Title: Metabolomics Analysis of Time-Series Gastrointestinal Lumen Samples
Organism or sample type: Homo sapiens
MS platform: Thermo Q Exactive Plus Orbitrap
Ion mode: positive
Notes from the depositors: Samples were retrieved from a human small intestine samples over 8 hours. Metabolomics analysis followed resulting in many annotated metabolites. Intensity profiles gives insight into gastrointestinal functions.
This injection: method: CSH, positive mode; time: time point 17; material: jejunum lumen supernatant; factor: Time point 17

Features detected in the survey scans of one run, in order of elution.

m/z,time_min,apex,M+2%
196.1800,7.68,1.5e5,-
214.0645,7.68,1.2e5,-
140.9979,7.68,1.1e5,-
645.5452,7.69,2.5e5,-
632.5978,7.69,1.9e5,-
196.1599,7.69,1.8e5,-
610.6157,7.70,1.7e5,-
214.0680,7.70,1.6e5,-
180.1027,7.70,1.3e5,-
214.0347,7.71,6.9e5,-
214.1448,7.71,4.8e5,-
142.0043,7.71,3.8e5,-
198.1967,7.72,1.3e5,-
139.1235,7.75,8.0e5,-
214.9534,7.75,1.6e5,-
159.0272,7.75,1.3e5,-
812.7002,7.75,1.2e5,-
834.6830,7.75,3.9e5,-
670.6138,7.75,3.2e5,-
214.1470,7.76,7.4e5,-
648.6315,7.76,1.5e5,-
604.6050,7.78,2.3e5,-
214.0653,7.78,2.0e5,-
955.7610,7.78,1.3e5,-
709.7205,7.78,1.2e5,-
622.6159,7.78,7.8e5,15
196.1620,7.78,1.7e5,-
196.1805,7.80,1.8e5,-
142.9967,7.81,3.2e5,-
414.8698,7.81,1.6e5,-
684.6319,7.82,2.6e5,-
698.6468,7.83,1.9e5,-
614.5531,7.84,5.2e5,8
635.4825,7.85,3.3e5,-
214.1130,7.85,2.0e5,-
1009.7878,7.85,1.7e5,-
641.5641,7.85,1.5e5,-
685.6350,7.85,1.1e5,-
642.5851,7.85,6.1e5,-
224.2015,7.85,2.1e5,-
